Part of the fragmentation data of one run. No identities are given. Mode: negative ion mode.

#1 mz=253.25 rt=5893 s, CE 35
96.859 6
108.977 3
113.079 3
121.009 7
137.059 3
141.181 3
176.981 13
181.045 28
193.944 6
194.814 2
197.249 4
207.076 20
209.169 29
210.064 4
211.126 12
213.258 2
215.023 9
215.904 3
216.932 20
218.082 4
224.031 4
235.177 100
238.113 13

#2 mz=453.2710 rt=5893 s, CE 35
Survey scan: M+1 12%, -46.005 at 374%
162.835 1
193.034 2
200.952 6
212.841 1
257.312 1
281.262 1
317.024 1
365.342 1
391.345 8
393.442 1
395.274 2
407.296 100
407.935 1
408.939 4
411.293 2
417.227 1
435.219 11
439.212 3

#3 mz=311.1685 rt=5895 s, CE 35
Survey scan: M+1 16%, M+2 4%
170.032 9
183.063 100
183.991 19
184.889 1
197.085 11
198.134 5
211.132 2
225.027 2
226.139 2
227.239 2
239.186 7
240.078 2
247.226 4
249.244 6
253.150 2
267.337 8
293.195 28
294.118 2

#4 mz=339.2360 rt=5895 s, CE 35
129.144 3
131.941 3
169.952 8
183.039 83
184.102 15
197.056 10
197.896 3
199.178 3
210.961 2
212.233 3
225.277 2
227.209 2
239.214 3
240.117 2
243.011 5
263.087 2
265.200 5
275.246 6
277.315 3
279.220 2
283.286 3
287.237 2
295.242 8
303.130 2
309.012 2
311.363 4
320.239 2
321.226 100

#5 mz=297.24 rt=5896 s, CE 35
170.078 3
182.965 85
184.080 10
185.224 1
197.098 6
198.209 3
213.185 7
225.110 6
225.810 5
227.230 2
233.139 8
234.188 3
235.264 1
237.301 2
240.173 2
252.148 2
253.232 100
254.173 1
261.273 2
261.896 1
279.220 47
281.180 2

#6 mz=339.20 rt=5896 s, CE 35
154.930 1
169.952 5
183.080 75
184.099 10
185.022 1
199.073 2
211.061 1
215.176 2
225.164 3
243.136 1
245.259 2
256.067 2
269.100 2
275.114 3
279.227 3
285.221 1
295.265 8
311.179 4
320.665 3
321.310 100
322.166 1
323.206 12

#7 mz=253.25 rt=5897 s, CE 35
83.065 4
113.055 7
116.960 2
150.993 3
153.052 3
155.195 4
165.095 8
167.134 3
169.182 8
175.155 10
176.948 4
181.042 2
191.195 4
195.169 18
196.092 2
207.059 3
209.198 26
215.186 1
216.851 10
218.199 2
223.211 6
225.181 61
227.196 5
233.289 2
235.193 73
237.194 100

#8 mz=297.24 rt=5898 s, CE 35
169.964 4
182.989 92
184.054 12
197.096 6
198.073 3
198.952 1
212.959 1
223.260 2
225.207 10
226.124 3
227.076 2
233.198 8
237.247 2
239.073 2
240.105 3
248.823 1
253.294 100
262.030 2
279.295 51

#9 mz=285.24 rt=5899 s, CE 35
201.045 3
204.983 1
225.189 2
236.950 2
239.267 8
243.117 4
267.080 100
268.136 17
269.280 8

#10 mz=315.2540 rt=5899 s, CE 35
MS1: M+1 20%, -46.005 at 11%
128.065 1
160.922 2
218.856 1
229.088 2
235.144 2
241.147 1
253.282 75
255.279 1
268.879 2
297.278 100
297.880 1
299.147 4

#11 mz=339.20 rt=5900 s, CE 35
169.894 4
182.994 82
184.015 7
185.007 2
197.052 8
198.242 1
199.123 1
211.164 1
239.057 4
253.066 4
257.041 2
267.983 2
270.236 1
271.154 3
275.319 6
276.772 2
285.232 5
291.010 2
295.106 5
311.283 5
321.242 100
323.350 19

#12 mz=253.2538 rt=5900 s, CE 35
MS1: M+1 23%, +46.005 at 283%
84.923 7
99.112 12
113.004 20
122.934 2
137.074 7
141.007 4
158.804 2
162.893 3
167.090 2
172.800 2
177.008 2
179.192 2
191.019 8
195.037 8
197.118 6
209.106 36
211.054 24
215.112 7
216.946 7
225.121 92
235.221 100
238.130 7

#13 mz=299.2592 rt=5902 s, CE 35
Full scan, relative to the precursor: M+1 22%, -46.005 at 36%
143.045 2
185.026 15
198.888 6
200.117 1
211.072 5
213.104 2
215.104 4
219.132 1
222.897 1
226.234 6
227.230 22
228.005 2
239.228 2
241.175 1
253.272 60
254.246 32
255.259 30
258.291 2
263.108 8
268.105 1
279.104 4
281.279 100
282.186 2
283.158 17
284.137 11

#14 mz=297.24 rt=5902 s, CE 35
169.960 3
182.978 100
184.055 14
197.156 5
211.937 2
213.214 2
225.180 9
227.211 2
233.280 4
237.260 3
239.122 2
240.091 2
251.184 2
253.272 97
261.953 4
279.301 45
282.128 1

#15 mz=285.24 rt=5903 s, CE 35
122.970 1
138.026 1
211.037 1
213.224 4
223.256 7
239.268 10
241.183 17
243.170 2
249.120 6
250.105 1
264.977 1
267.117 100
268.188 13
269.238 4
270.062 1

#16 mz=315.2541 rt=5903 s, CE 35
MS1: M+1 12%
156.839 4
179.125 8
185.144 9
209.233 10
217.850 9
229.090 19
237.225 10
239.218 24
256.911 11
259.854 18
269.130 100
271.038 95
272.837 47
273.773 30
276.863 11
279.163 39
281.142 31
283.162 30
295.130 7
299.339 84

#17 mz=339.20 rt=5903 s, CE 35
133.096 1
169.886 6
182.952 82
183.935 6
197.077 9
198.109 2
211.967 1
225.020 2
226.064 3
243.249 1
251.287 3
253.168 2
265.332 3
271.290 2
275.314 6
279.262 3
281.117 3
293.081 1
295.351 10
303.303 2
304.117 2
311.275 6
319.377 1
321.251 100
322.147 1
323.228 15
323.969 1
324.753 2

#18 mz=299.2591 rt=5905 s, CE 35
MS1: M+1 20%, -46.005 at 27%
124.111 1
142.939 2
179.190 2
180.127 1
183.988 2
185.081 19
197.253 1
199.022 4
204.998 2
213.156 2
219.046 2
225.253 11
227.104 15
237.215 3
239.289 5
241.001 1
250.268 2
253.301 48
255.261 25
263.181 18
263.883 3
266.997 3
271.157 3
279.209 2
281.237 100
283.099 9

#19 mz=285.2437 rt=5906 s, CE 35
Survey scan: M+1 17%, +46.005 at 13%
211.263 3
239.234 8
241.265 10
242.140 2
246.748 1
249.228 3
256.991 2
267.080 100
268.088 16
269.150 4

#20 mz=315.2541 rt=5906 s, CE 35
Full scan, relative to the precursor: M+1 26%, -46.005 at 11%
111.057 1
178.880 1
204.866 2
229.241 2
233.184 1
235.031 1
241.206 2
253.315 52
255.080 2
256.889 1
269.209 4
270.106 1
270.985 5
281.174 4
285.199 2
287.329 6
295.177 2
297.298 100
299.183 3

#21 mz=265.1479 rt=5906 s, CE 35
99.015 6
149.035 43
155.177 13
160.910 8
165.109 12
168.944 5
178.811 22
181.200 12
193.249 5
194.995 22
209.118 18
211.256 33
221.115 12
223.209 16
232.913 9
237.219 36
247.183 100
248.194 10
250.291 19

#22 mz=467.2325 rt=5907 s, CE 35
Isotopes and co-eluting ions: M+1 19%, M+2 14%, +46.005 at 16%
195.049 1
423.394 4
431.163 1
449.305 100
450.281 31
451.478 3

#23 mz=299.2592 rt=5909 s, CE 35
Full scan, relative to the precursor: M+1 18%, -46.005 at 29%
142.995 4
185.057 15
185.985 6
197.174 2
202.125 1
215.053 2
225.151 7
237.218 8
239.030 1
240.887 2
241.974 1
253.274 41
254.285 24
255.258 39
257.308 1
258.152 1
263.306 21
267.075 3
281.110 100
283.193 7

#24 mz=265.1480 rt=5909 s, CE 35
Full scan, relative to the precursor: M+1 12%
170.964 6
192.872 24
195.233 5
197.154 57
203.199 9
209.222 13
237.175 23
247.055 100
248.148 5
249.054 8

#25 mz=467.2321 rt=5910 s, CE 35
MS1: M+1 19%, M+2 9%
194.889 1
405.453 1
421.132 3
423.369 2
448.422 4
449.345 100
450.375 24
451.424 4

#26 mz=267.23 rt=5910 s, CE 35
98.899 4
111.059 1
167.052 1
211.229 2
225.194 2
239.239 3
249.238 100
249.896 1

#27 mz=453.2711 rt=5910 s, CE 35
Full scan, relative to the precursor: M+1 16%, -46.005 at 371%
200.845 5
263.323 2
300.058 1
313.216 2
327.339 2
359.286 2
369.276 3
383.734 2
389.412 3
393.444 2
407.448 100
408.821 3
410.403 2
434.397 3
435.243 8
436.010 2

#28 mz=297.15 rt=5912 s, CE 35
94.986 1
170.013 4
183.096 100
184.011 14
197.151 4
198.076 2
212.105 2
213.128 3
225.189 5
226.148 4
233.176 5
239.249 1
240.033 1
251.298 2
252.205 2
253.277 93
254.910 2
261.952 1

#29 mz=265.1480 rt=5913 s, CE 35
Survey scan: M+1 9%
95.038 6
110.999 7
126.926 5
152.912 9
167.151 3
172.998 4
183.193 9
188.960 5
192.810 4
197.210 20
202.947 16
205.199 5
207.223 28
209.022 6
213.932 12
217.812 4
220.972 56
223.209 22
233.178 4
240.207 8
245.206 3
247.166 100

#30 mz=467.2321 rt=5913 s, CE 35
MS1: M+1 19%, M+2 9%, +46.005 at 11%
194.955 1
213.085 2
409.247 1
423.301 3
449.286 100
450.392 25
451.473 4
452.478 1

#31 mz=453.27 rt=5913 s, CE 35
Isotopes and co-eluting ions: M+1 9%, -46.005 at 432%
196.967 2
201.015 6
341.264 2
407.353 100
409.385 5
409.995 2
435.228 15

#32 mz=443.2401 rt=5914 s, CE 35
131.078 2
153.101 2
160.862 2
166.871 3
179.046 1
210.848 3
213.960 2
241.241 3
255.103 6
272.172 1
306.850 2
311.196 8
312.976 2
317.337 5
335.250 4
337.053 4
356.727 2
367.751 4
371.279 18
381.839 3
383.377 23
387.390 100
388.688 27
389.427 10
390.324 10
397.312 2
412.346 5
424.961 15

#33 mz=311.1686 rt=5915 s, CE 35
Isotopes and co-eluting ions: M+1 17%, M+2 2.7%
169.927 7
182.994 100
184.069 16
196.918 11
197.990 6
211.102 3
211.980 4
225.081 3
225.949 3
237.105 1
239.180 4
240.101 2
247.249 8
248.162 2
249.214 5
253.211 3
267.225 10
281.233 1
283.330 2
292.266 2
293.223 14
295.004 2
296.058 1

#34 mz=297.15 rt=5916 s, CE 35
94.893 1
170.040 2
183.032 100
184.009 14
197.036 6
198.090 2
212.140 1
213.148 4
225.151 9
226.087 3
227.252 1
233.235 6
237.224 3
239.228 1
240.147 2
269.311 2
278.154 1
279.266 52
281.336 1

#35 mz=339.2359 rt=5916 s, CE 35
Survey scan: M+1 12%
165.023 1
170.099 3
182.990 100
184.061 22
197.123 12
197.994 3
198.978 2
211.103 1
217.240 2
225.016 5
227.225 2
239.068 9
242.213 2
243.164 2
245.182 5
248.070 3
253.098 2
265.228 10
268.176 4
271.234 6
275.334 2
277.283 5
295.200 3
303.039 2
311.210 4
321.290 97
322.324 4
323.326 17

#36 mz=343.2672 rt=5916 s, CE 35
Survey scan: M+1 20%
110.920 1
116.947 1
127.060 2
199.067 1
211.265 1
215.013 3
216.156 2
230.079 1
245.224 4
249.235 2
255.164 3
259.166 4
271.109 2
271.974 2
281.269 7
283.311 3
285.231 5
286.015 1
288.979 2
297.004 2
299.215 8
300.115 4
307.200 4
311.209 25
325.243 100
326.175 5
327.216 4
329.146 1

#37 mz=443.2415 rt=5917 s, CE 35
134.989 6
172.865 2
179.114 8
227.178 5
253.847 3
277.288 15
296.139 3
318.976 3
333.189 4
341.393 2
345.421 4
352.308 4
353.296 13
369.292 12
372.355 6
380.444 3
382.448 5
385.340 11
387.434 100
388.225 24
397.992 8
399.340 20
400.390 3
407.192 14
408.387 5
415.117 6
425.372 36
427.090 6

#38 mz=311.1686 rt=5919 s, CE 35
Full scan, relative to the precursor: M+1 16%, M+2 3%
169.964 4
183.004 100
184.059 18
197.042 14
198.090 6
210.999 3
211.980 6
225.021 3
226.064 3
239.156 2
240.255 1
249.229 7
253.221 2
267.296 7
293.164 15
295.144 4

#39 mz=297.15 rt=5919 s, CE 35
169.951 2
182.976 100
184.027 13
185.072 1
197.005 6
198.157 3
210.976 1
212.259 2
213.244 3
225.204 10
226.135 4
233.146 6
237.170 3
239.124 2
240.099 4
248.949 1
251.292 2
253.266 85
261.991 1
278.312 2
279.243 54
279.932 1

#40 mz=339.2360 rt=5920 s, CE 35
118.940 1
126.935 3
156.043 2
157.063 1
169.903 3
182.957 77
184.100 13
197.121 9
197.989 2
208.098 1
211.121 3
212.867 1
225.060 4
227.241 2
231.050 1
239.194 2
253.174 6
263.251 2
265.252 5
271.269 5
277.312 3
279.155 2
281.261 2
295.161 15
303.344 3
319.365 4
321.256 100
323.264 12

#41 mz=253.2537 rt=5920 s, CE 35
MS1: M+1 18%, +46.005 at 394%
94.985 3
99.068 5
120.998 5
122.005 4
154.941 4
158.975 3
166.993 5
169.046 17
178.842 5
185.000 8
189.021 5
194.980 3
207.027 6
209.229 27
215.028 4
221.068 2
225.142 100
232.920 7
235.268 38
235.917 5
238.270 4

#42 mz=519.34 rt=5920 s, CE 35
180.159 3
219.122 3
222.101 2
223.234 4
224.002 3
265.112 29
266.080 8
297.088 2
335.380 2
336.326 2
353.157 2
362.833 2
397.262 5
399.124 2
415.822 2
463.441 8
465.478 9
472.784 8
475.499 36
476.410 10
481.149 5
485.938 3
492.451 4
500.163 2
501.399 100
502.420 40
503.468 44
504.452 17

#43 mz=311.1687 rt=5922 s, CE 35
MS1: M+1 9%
170.080 10
171.040 1
182.963 100
183.984 15
185.050 3
196.978 11
198.103 4
211.043 2
224.846 4
227.146 2
231.029 1
239.234 5
247.233 8
248.134 2
249.296 4
253.784 2
265.153 4
267.135 6
283.277 2
293.125 21

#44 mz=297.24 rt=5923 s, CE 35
170.053 2
183.022 100
184.059 16
196.960 3
198.136 3
212.184 3
225.210 10
226.853 1
240.177 1
241.093 1
253.297 74
261.922 1
278.772 4

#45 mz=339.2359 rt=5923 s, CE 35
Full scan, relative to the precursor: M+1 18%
119.046 2
129.830 1
139.150 1
142.996 2
170.056 13
183.033 100
184.072 12
197.102 7
198.115 3
225.174 9
226.072 2
234.962 1
239.099 5
251.291 2
253.226 3
259.173 1
265.261 3
275.196 6
279.113 1
281.229 1
295.236 8
311.321 3
312.234 3
321.245 85
322.752 5

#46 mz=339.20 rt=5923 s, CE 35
130.141 3
142.912 2
156.190 2
169.026 2
169.946 3
183.066 88
184.074 17
197.094 14
198.100 4
209.152 4
212.188 3
215.188 2
225.185 3
226.013 2
245.265 2
253.175 2
265.293 6
267.208 1
270.155 4
277.292 2
279.287 2
295.310 14
297.039 1
309.265 3
311.246 9
319.661 5
321.337 100
323.388 17

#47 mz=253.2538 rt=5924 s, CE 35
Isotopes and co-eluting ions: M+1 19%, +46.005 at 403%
74.887 4
124.949 7
137.090 1
148.985 3
155.174 3
185.201 4
190.922 5
193.036 3
194.936 2
197.188 10
209.249 22
211.228 8
213.031 7
215.119 3
216.843 8
220.950 2
225.185 56
232.765 5
235.214 70
237.160 100
239.140 10

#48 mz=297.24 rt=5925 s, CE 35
169.842 2
182.943 100
184.024 16
197.055 5
198.034 2
211.165 2
212.112 1
225.213 9
226.109 5
237.237 2
239.206 2
253.288 80
262.058 1
279.251 40

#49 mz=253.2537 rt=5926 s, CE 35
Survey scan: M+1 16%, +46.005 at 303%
84.869 5
99.005 8
155.015 4
162.929 2
168.123 4
181.191 14
194.213 6
197.171 10
206.176 5
207.055 4
209.088 41
210.077 2
211.085 9
217.022 4
219.016 7
225.218 100
233.208 6
235.072 31

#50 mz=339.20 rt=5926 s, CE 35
183.039 81
184.138 5
184.997 2
197.123 5
197.993 8
211.085 2
225.090 2
239.209 3
251.297 1
253.225 1
265.099 10
268.042 1
269.228 2
271.208 3
275.224 5
277.336 4
279.314 1
285.013 1
295.280 6
299.145 2
303.267 1
311.204 8
321.162 100
322.191 6
323.253 14

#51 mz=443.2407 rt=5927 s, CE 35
178.965 4
221.117 6
241.226 7
255.002 4
273.256 5
284.796 6
295.325 5
313.266 6
327.287 5
337.197 4
339.248 3
353.439 37
367.448 5
368.280 5
369.388 4
380.404 5
382.766 13
387.420 100
388.269 21
389.423 9
397.384 7
399.359 9
406.240 6
408.433 4
415.411 7
425.083 35
425.766 4
428.243 9

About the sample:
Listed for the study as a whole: food metagenome, blank sample
Acquired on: LTQ-FT (Thermo Fisher Scientific)
Run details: organism: food metagenome; food: Yogurt
Data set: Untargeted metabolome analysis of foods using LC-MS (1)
